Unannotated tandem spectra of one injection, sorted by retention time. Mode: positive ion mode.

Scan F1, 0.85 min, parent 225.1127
[225.1118,100],[188.1258,17],[142.0181,11],[168.0817,7],[207.0843,7],[76.0728,7],[210.1007,6],[198.1403,6],[139.0314,5],[152.0599,5],[200.9710,5],[160.0291,5],[223.0734,4],[121.0896,4],[170.1187,4],[179.9704,4],[163.9486,4]

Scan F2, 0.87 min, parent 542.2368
[337.1055,100],[338.1075,15],[228.1187,12],[339.1140,2],[229.1302,1],[167.0587,1],[433.0397,1]

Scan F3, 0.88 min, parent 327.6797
[225.1125,100],[226.1151,28],[244.0880,16],[214.0757,13],[280.1034,8],[269.1096,7],[181.0481,7],[189.1305,6],[269.9319,6],[147.0757,5],[230.0949,5],[262.0580,5],[275.0811,5],[298.1400,5],[159.0740,4],[197.0672,4],[232.0814,4],[325.9621,4],[291.0813,4],[87.0489,4],[292.1159,4]

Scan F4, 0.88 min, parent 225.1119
[225.1119,100],[189.1229,8],[206.1332,7],[188.1290,7],[213.9653,6],[146.0613,6],[141.9940,5],[207.8402,5],[95.0451,5],[221.0152,5],[84.0396,5],[138.9639,4],[156.9914,4],[111.9802,4],[86.0539,4]

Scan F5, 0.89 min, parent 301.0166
[221.0584,100],[186.0904,28],[223.0574,16],[185.0799,13],[204.0353,12],[222.0594,8],[283.1124,7],[157.0790,6],[277.0650,6],[257.1039,6],[122.0935,5],[185.0086,5],[254.1166,5],[163.0771,5],[232.0189,5],[149.0938,5],[183.0761,5],[207.0627,5],[202.1104,4],[224.0592,4],[205.0404,4],[223.1207,4],[219.0482,4],[225.1106,4],[261.0640,4],[273.0239,4],[129.0494,4],[139.1315,3],[207.0941,3],[185.9795,3],[231.0678,3],[291.0815,3],[299.1538,3],[219.0167,3],[229.0840,3],[299.2588,3]

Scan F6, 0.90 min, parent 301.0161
[221.0591,100],[222.0602,25],[223.0582,18],[301.0199,12],[204.0329,12],[225.1124,11],[186.0888,10],[157.0816,8],[185.0769,7],[220.0445,6],[224.0625,5],[166.0910,5],[254.0238,4],[140.0297,4],[159.0733,4],[168.0796,4],[281.0504,4],[221.0245,4],[253.0556,3],[158.0887,3],[142.9453,3],[260.0549,3],[282.1322,3],[193.1003,3],[202.1117,3],[204.9241,3],[212.9533,3],[155.0661,3],[221.9870,3],[247.1711,3],[271.1074,3],[109.0994,3],[115.0015,3],[203.0658,3],[167.0306,2],[187.0842,2]

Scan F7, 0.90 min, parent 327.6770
[225.1112,100],[206.1387,14],[188.1284,7],[228.0814,7],[262.1645,7],[225.0051,6],[202.8741,6],[207.0473,6],[287.0826,6],[199.0973,5],[309.0779,5],[312.1058,5],[227.1146,5],[168.1007,5],[265.0622,5],[292.9308,4],[207.1048,4],[294.1199,4],[309.0441,4],[209.0557,4],[246.0327,4],[225.7726,4],[105.0265,4],[156.0754,3],[169.1035,3],[185.0838,3],[228.1206,3],[291.0272,3],[160.0251,3],[225.1741,3],[243.0197,3],[327.6805,3]

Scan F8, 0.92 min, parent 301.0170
[221.0605,100],[186.0869,41],[223.0562,19],[185.0815,18],[222.0618,15],[301.0158,11],[187.0970,8],[143.0610,8],[282.1138,6],[253.0079,6],[182.0155,5],[281.1027,5],[85.0259,5],[233.0982,5],[265.1009,5],[271.0594,4],[299.1173,4],[147.1115,4],[225.0773,4],[242.0908,4],[299.1846,4],[217.0479,4],[265.0530,4],[227.1119,4],[299.0618,4],[139.0983,3],[177.1062,3],[205.0340,3],[151.0249,3],[201.0381,3],[157.0845,3],[116.0718,3],[188.1009,3],[104.1003,3],[133.0541,3],[298.1739,3]

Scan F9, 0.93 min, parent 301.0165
[221.0577,100],[223.0544,19],[186.0898,18],[222.0637,16],[301.0170,15],[204.0314,6],[185.0850,5],[157.0825,4],[189.0554,4],[151.0684,3],[236.0650,3],[267.1179,3],[219.0379,3],[157.1000,3],[204.0721,3],[165.0938,3],[275.0776,3],[182.0456,2],[272.1126,2],[291.1049,2],[210.0185,2],[217.0794,2],[89.0562,2],[185.0623,2],[263.0156,2],[140.0768,2],[203.0735,2],[179.0233,2],[187.0789,2],[299.0482,2]

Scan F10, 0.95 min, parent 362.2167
[228.1202,100],[157.0830,27],[163.0764,7],[164.0764,6],[229.1181,6],[161.0248,3],[206.1435,3],[165.0647,3],[289.0158,2],[299.0507,2],[360.1737,2],[86.0941,2],[232.0879,2],[123.0402,2],[200.0352,2],[209.0097,2],[270.1606,2],[275.0256,2],[219.0481,2],[240.9188,2],[279.1540,2],[181.0930,2],[243.1045,2],[360.1252,2],[235.8465,1],[356.8413,1]

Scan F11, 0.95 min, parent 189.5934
[123.0497,100],[141.0618,93],[76.0763,85],[173.0908,80],[100.0308,75],[140.0415,75],[170.1211,75],[163.0379,67],[124.0031,65],[144.9509,63],[115.0036,58],[95.0461,50],[121.9582,50],[147.9411,50],[188.0665,50],[157.0253,48],[116.9551,43]

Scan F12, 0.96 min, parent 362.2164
[228.1204,100],[157.0826,20],[163.0726,15],[229.1238,8],[105.0312,5],[99.0391,4],[158.0880,3],[241.0520,3],[225.1158,3],[175.0254,2],[241.1166,2],[209.0724,2],[322.9377,2],[173.0525,2],[219.0775,2],[227.0520,2],[346.0426,2]

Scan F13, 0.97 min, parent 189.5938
[147.0697,100],[148.0676,77],[159.0476,75],[144.9871,73],[164.9825,67],[160.0395,65],[147.0327,62],[155.9944,48],[168.0379,48],[165.0398,46],[123.9633,42],[130.0208,40],[179.0623,40]

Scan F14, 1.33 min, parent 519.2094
[188.0703,100],[205.0969,97],[337.1079,75],[146.0559,22],[461.1268,14],[144.0471,13],[205.1227,10],[352.0405,10],[116.0432,9],[201.1173,9],[338.1066,9],[347.9977,9],[206.0968,9],[410.6547,9],[163.0401,9],[432.9259,9],[369.0353,8],[391.0074,8],[278.0715,8],[422.9237,8],[428.9384,8],[188.1656,7],[239.0845,7],[386.1497,7],[256.9852,7],[512.9076,7],[233.0350,7],[430.0951,7],[334.0160,6],[344.9598,6],[255.1288,6],[402.8928,6],[445.0305,6],[462.1628,6],[399.1799,6],[231.1342,5]

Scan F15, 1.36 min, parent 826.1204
[622.0294,100],[188.0699,22],[205.0976,13],[623.0355,12],[558.0284,9],[624.0258,7],[555.6788,5],[640.7837,4],[416.9521,4],[205.0428,4],[622.4232,4],[644.0060,4],[557.9518,4],[452.0750,4],[565.1619,4],[630.8290,4],[478.9691,3],[189.0732,3],[518.0858,3],[822.7244,3],[292.9197,3],[661.4415,3],[205.0727,3],[235.0413,3],[392.9773,3],[559.0049,3],[673.0569,3],[351.9498,3],[495.1551,3],[672.0807,3],[699.0454,3],[765.7615,3],[651.9893,3],[659.1245,3],[237.0850,2],[506.9207,2]

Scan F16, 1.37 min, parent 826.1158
[622.0307,100],[205.0975,22],[623.0369,22],[188.0696,11],[189.0770,6],[611.9877,5],[624.0236,5],[540.0195,4],[517.0734,4],[698.5302,4],[190.0802,4],[567.1462,4],[689.9380,4],[539.9772,3],[262.9018,3],[306.8567,3],[503.0518,3],[620.9094,3],[369.1273,3],[206.0924,3],[331.1147,3],[584.9403,3],[335.1651,3],[626.5880,3],[170.0585,3],[415.9680,3],[507.9976,3],[247.9331,2],[313.0706,2],[420.9923,2],[278.8570,2],[597.2374,2],[618.8571,2],[629.9522,2],[676.8496,2],[678.8029,2]

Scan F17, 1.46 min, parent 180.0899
[171.0851,100],[180.0905,53],[162.0835,13],[159.0880,12],[143.1011,10],[95.0794,9],[125.0900,8],[170.0638,7],[164.0738,6],[131.0538,6],[168.0879,6],[127.0504,5],[123.0365,5],[139.9507,5],[177.0104,5],[160.9044,4],[163.0592,4],[163.2129,4]

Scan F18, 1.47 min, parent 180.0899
[171.0851,100],[180.0912,70],[143.1086,14],[83.0830,6],[157.0517,6],[162.0616,5],[125.0904,4],[137.0472,4],[107.0836,4],[162.0781,4],[85.0627,4],[168.0878,3],[141.0161,3],[145.1141,3],[163.0289,3],[135.0820,3]

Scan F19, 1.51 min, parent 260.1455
[180.0906,100],[171.0858,35],[132.1012,11],[244.1220,11],[143.1060,10],[125.0911,8],[181.0894,7],[172.0827,7],[217.0760,6],[86.0935,6],[182.0858,5],[101.1061,4],[198.1104,4],[130.0447,4],[199.0634,4],[235.0883,3],[84.0392,3],[202.9881,3],[144.1165,3],[168.0270,3],[100.1093,3],[133.0940,3],[167.0329,3],[203.8620,3],[162.0663,3],[199.0409,3],[100.0714,3],[116.9225,3],[243.0246,3],[136.9281,2],[201.1662,2],[241.0419,2],[169.0114,2],[184.1061,2],[173.0485,2],[186.0340,2]

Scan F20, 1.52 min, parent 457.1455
[315.0460,100],[297.0368,64],[457.1440,34],[297.1374,17],[257.0497,14],[316.0284,14],[140.0440,10],[233.0271,9],[239.0585,9],[217.0518,9],[142.9371,8],[199.0645,8],[357.0786,8],[370.0457,8],[251.0091,8],[279.0256,8],[437.1252,7],[181.0654,7],[272.9322,7],[345.0267,7],[413.4001,7],[280.0582,6],[321.0989,6],[293.0809,6],[294.1597,6],[299.1464,6],[314.0470,6],[316.0555,6],[390.1503,6],[391.1185,6],[298.0373,5],[311.9961,5],[338.0596,5],[379.0543,5],[414.0945,5],[280.0264,5]

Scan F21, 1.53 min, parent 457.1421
[315.0457,100],[297.0432,54],[315.0819,22],[179.0677,20],[295.1220,17],[299.1031,17],[299.0418,16],[217.0707,15],[457.1452,15],[279.0246,14],[316.0450,12],[377.1098,11],[199.0630,9],[455.1745,9],[313.0029,9],[295.0772,8],[143.1046,8],[248.9963,8],[157.0517,8],[282.3368,8],[338.0768,8],[297.1310,7],[342.9913,7],[297.2286,7],[328.1035,7],[289.1026,7],[419.0985,7],[178.8681,6],[283.1208,6],[317.0297,6],[411.0440,6],[317.0806,6],[377.0753,6],[160.9870,6],[337.0899,6],[305.0952,6]

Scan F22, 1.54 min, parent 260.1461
[180.0905,100],[143.1051,51],[171.0847,46],[132.0981,18],[198.1103,18],[86.0925,13],[125.0920,13],[173.0809,12],[162.0793,11],[243.0306,11],[217.0718,10],[201.0405,7],[241.0660,7],[189.0982,6],[196.0157,6],[126.0514,5],[181.0475,5],[235.0904,5],[194.9833,5],[218.0723,5],[181.0856,5],[199.0841,5],[243.0069,4],[244.0340,4],[130.0475,4],[151.0171,4],[172.0844,4],[244.1426,4],[170.9729,4],[179.8881,4],[199.0688,4],[151.0796,3],[189.0429,3],[195.9563,3],[227.9964,3],[242.1717,3]

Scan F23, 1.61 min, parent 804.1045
[183.0992,100],[644.0212,18],[184.1011,17],[181.0811,16],[604.5320,8],[337.1064,8],[610.9899,7],[262.8911,7],[342.0323,6],[524.7706,6],[365.1365,6],[599.0308,6],[481.0389,6],[589.0299,6],[422.0348,5],[165.0744,5],[696.0306,5],[382.8401,5],[594.5096,5],[377.0498,4],[414.1429,4],[466.8038,4],[645.0113,4],[756.6901,4],[516.9227,4],[394.8281,4],[413.1357,4],[646.0087,4],[678.0824,4],[789.8441,4],[334.9796,4],[472.4581,4]

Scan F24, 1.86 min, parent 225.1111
[225.1098,100],[113.9604,11],[151.1153,9],[85.0917,8],[163.1082,8],[216.0835,8],[177.0485,8],[153.0882,7],[207.1030,6],[131.0323,6],[179.0037,6],[125.0844,5],[137.1066,5],[199.0608,5]

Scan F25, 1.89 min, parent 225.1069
[225.1102,100],[208.1024,14],[197.0168,10],[223.0920,7],[176.0392,6],[193.0648,6],[197.0780,6],[195.0521,6],[126.0426,5],[185.0473,5],[202.9848,5],[160.9833,5],[207.1006,5],[97.0979,4],[216.1267,4],[95.0924,4],[190.0218,4],[148.0564,4],[195.0298,4],[161.0570,4],[170.9951,4],[105.0286,3],[145.0451,3],[151.0759,3],[182.1600,3],[200.9705,3],[85.0623,3]

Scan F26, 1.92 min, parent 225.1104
[225.1102,100],[207.1018,13],[203.0521,8],[223.0942,5],[124.0824,4],[109.0982,4],[175.0181,4],[87.0402,4],[206.1227,4],[107.0813,3],[112.0399,3],[154.9375,3],[148.1178,3],[170.0824,3],[214.0871,3],[190.0877,3],[140.1137,2],[162.1307,2],[179.9583,2]

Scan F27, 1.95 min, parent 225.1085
[225.1094,100],[207.1001,7],[105.0312,6],[203.0580,6],[207.1331,5],[206.0877,4],[140.0427,4],[162.9804,4],[121.0933,4],[167.0667,3],[217.0993,3],[121.0749,3],[133.0451,3],[132.9459,3],[151.0762,3],[197.0785,3],[219.0532,3],[223.0929,3],[208.1665,3],[214.0484,2],[149.0907,2],[192.0045,2],[209.0773,2],[216.9588,2]

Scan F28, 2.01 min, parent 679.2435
[365.1371,100],[337.1086,46],[366.1399,26],[367.1483,13],[562.5533,5],[511.6209,5],[571.1475,5],[367.1856,4],[551.1468,4],[366.1771,4],[469.1230,4],[494.5189,4],[380.0851,4],[409.1096,4],[444.1042,4],[575.0954,4],[301.0822,4],[419.6980,4],[544.1797,4],[289.0680,3],[404.0881,3],[497.0313,3],[522.9659,3],[528.1747,3],[676.2020,3],[225.1042,3],[330.1732,3],[381.0596,3],[470.0665,3],[648.2589,3],[288.1708,3],[337.6868,3],[340.1397,3],[499.5336,3],[543.0501,3],[585.5507,3]

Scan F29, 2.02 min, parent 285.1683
[285.1664,100],[254.0655,24],[141.0153,16],[127.0751,14],[151.0112,14],[167.0611,14],[86.0919,14],[105.0511,14],[151.0774,14],[283.0205,14],[283.1455,14],[98.0271,13],[197.0462,13],[203.0782,13],[171.1413,13],[105.0301,12],[226.0668,12],[241.0777,11],[241.1509,11],[201.0027,11],[225.1207,11],[89.0531,10],[269.0752,10],[259.0899,9],[263.0813,9],[163.0273,8]

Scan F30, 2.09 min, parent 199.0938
[199.0941,100],[181.0851,78],[183.0975,18],[93.0658,9],[126.0454,9],[182.0887,7],[86.0914,6],[131.0471,6],[156.1037,6],[87.0509,5],[113.0474,5]

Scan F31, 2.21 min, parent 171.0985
[171.0983,100],[142.0521,22],[147.0537,10],[128.0154,9],[126.1249,8],[107.0846,7],[113.0603,6],[81.0641,6],[125.0967,6],[142.9783,6],[95.0446,6],[127.0725,6],[141.0540,6],[154.9669,6],[84.9546,5],[115.0027,5],[156.0285,5],[153.0920,5],[112.0436,4],[127.1191,4]

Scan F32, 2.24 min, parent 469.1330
[469.1331,100],[167.0683,12],[467.1882,10],[267.1219,9],[467.2196,9],[283.1501,8],[293.0988,8],[395.1745,7],[407.1333,6],[425.0671,6],[329.0971,6],[165.0721,6],[185.0501,5],[197.0912,5],[257.1347,5],[270.1591,5],[300.0948,5],[337.0477,5],[241.1312,5],[335.1173,5],[410.1016,5],[137.0573,5],[266.1441,5],[304.0843,5],[258.0532,4],[369.1343,4],[292.0831,4],[309.1699,4],[205.1650,4],[272.0923,4],[272.1175,4],[317.0071,4],[327.1887,4],[375.6729,4],[145.0517,4],[191.0624,4]

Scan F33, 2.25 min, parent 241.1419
[241.1412,100],[207.1377,11],[205.0838,10],[185.0801,7],[199.0287,7],[199.0996,7],[218.0440,7],[224.1020,7],[210.0656,7],[113.0955,6],[153.0887,6],[192.0927,6],[198.0783,6],[223.0970,6],[155.1053,5],[185.0459,5],[213.1137,5],[193.0820,5],[101.0542,5],[185.1182,5],[142.9718,4],[183.0560,4],[178.9604,4],[81.0314,4],[177.1206,4]

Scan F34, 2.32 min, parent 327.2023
[133.0842,100],[89.0550,98],[327.2047,74],[177.1136,32],[134.0875,19],[283.1812,17],[293.1367,13],[223.0635,13],[167.0331,11],[179.0654,10],[208.1316,10],[291.1681,9],[130.0867,8],[132.1003,8],[213.0246,8],[95.0832,8],[208.0982,8],[325.1362,7],[274.0780,7],[103.0515,7],[125.0766,7],[137.0929,7],[265.1692,7],[163.0529,7],[194.1353,6],[267.0514,6],[307.1332,6],[160.9711,6],[175.0681,6],[269.0737,6],[286.0093,6],[169.1331,6],[249.1329,6],[320.2072,6],[166.0855,6],[267.1309,6]

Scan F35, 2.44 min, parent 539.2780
[479.2493,100],[283.1520,64],[271.0323,60],[267.1589,24],[181.0486,23],[281.1358,22],[156.0104,22],[539.2767,18],[480.2511,14],[337.1020,10],[151.0359,10],[279.1220,9],[325.0789,7],[311.0973,7],[307.1123,6],[284.1549,6],[272.0285,6],[282.1565,5],[327.1425,5],[329.0813,5],[251.0826,5],[267.1145,5],[338.1229,5],[511.1729,5],[342.7194,5],[256.1216,4],[297.1198,4],[233.1102,4],[359.1172,4],[371.0626,4],[287.1060,4],[182.0565,4],[197.0484,4],[199.0578,4],[297.1620,4],[329.1364,4]

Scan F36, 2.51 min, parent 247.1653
[247.1654,100],[154.1233,32],[213.1158,32],[115.0494,31],[231.1260,23],[227.1051,21],[155.0959,19],[213.0504,18],[201.1153,16],[157.0844,15],[101.0558,14],[131.0336,11],[161.0573,11],[178.0564,11],[187.0459,11],[240.1121,11],[99.0542,11],[186.1200,11],[217.0845,11],[236.0601,11],[160.9768,10],[188.0332,10],[189.0401,10],[129.0508,10],[158.1172,10],[228.1372,10],[111.0773,9],[139.0384,9],[161.1353,9],[200.1264,9],[81.0655,8],[163.0020,8],[197.0170,8],[205.0363,8],[218.1081,8],[161.1033,8]

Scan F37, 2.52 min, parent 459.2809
[133.0839,100],[459.2831,69],[177.1128,68],[89.0557,62],[221.1388,18],[353.2194,9],[415.2512,7],[175.0965,7],[308.1033,7],[239.1464,7],[151.0375,6],[265.1650,5],[131.0684,5],[90.0616,4],[133.0510,4],[253.1057,4],[253.1450,4],[371.2314,4],[320.1012,4],[305.0993,3],[220.1323,3],[179.1195,3],[259.1153,3],[264.0823,3],[283.2036,3],[309.1786,3],[372.2280,3],[87.0351,3],[165.0896,3],[391.1357,3],[219.1054,2],[282.1082,2],[402.1488,2],[457.1243,2],[385.0761,2],[457.2492,2]

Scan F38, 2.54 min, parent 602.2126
[249.1120,100],[602.2129,28],[267.1243,21],[250.1159,16],[251.1239,8],[521.1876,5],[365.1391,4],[268.1272,4],[405.1961,4],[320.1032,3],[221.1164,3],[599.3228,3],[219.1019,3],[167.0696,3],[522.1892,3],[495.1501,3],[523.1398,3],[168.0723,2],[523.1768,2],[293.1372,2],[504.1930,2],[521.6891,2],[269.1295,2],[600.2698,2],[327.1422,2],[424.2039,2],[441.3519,2],[284.0839,2],[339.1407,2],[367.1411,2],[199.1292,2],[207.0993,2],[253.0811,2],[411.1868,2],[542.1863,2],[333.1284,2]

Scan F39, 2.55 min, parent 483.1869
[481.2626,100],[205.0854,61],[207.1019,48],[303.1265,46],[321.1317,19],[219.1010,19],[187.0751,16],[285.1154,14],[267.1582,14],[145.0449,14],[181.0487,9],[281.1376,9],[127.0391,8],[277.0978,7],[249.1119,7],[103.0355,7],[206.0918,6],[208.1069,6],[320.1053,6],[85.0248,6],[169.0787,6],[268.0799,6],[192.0765,5],[229.0877,5],[261.1151,5],[235.0999,5],[239.1246,5],[249.0695,5],[304.1271,5],[146.0505,4],[270.0895,4],[271.1023,4],[465.1714,4],[283.1560,4],[188.0782,4],[182.0502,4]

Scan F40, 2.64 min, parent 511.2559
[511.2541,100],[267.1576,15],[181.0479,10],[265.1421,5],[267.1215,3],[199.0591,3],[343.1012,2],[269.1681,2],[509.2801,2],[325.0939,2],[251.1271,2],[268.1595,2],[169.0490,1],[151.0391,1],[313.0905,1],[269.1394,1],[207.1282,1],[285.0299,1],[266.1394,1],[323.1627,1],[281.1295,1],[261.0689,1],[265.1035,1],[182.0535,1],[239.0898,1],[297.1373,1],[148.1171,1],[149.0929,1],[195.1750,1],[508.3361,1],[241.1070,1],[283.1499,1],[287.0217,1],[430.1956,1],[309.1092,1],[326.0912,1]

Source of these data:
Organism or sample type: Homo sapiens
Instrument: maXis
Sample: material: skin; clinical group: healthy
Dataset: DrugMetabolism
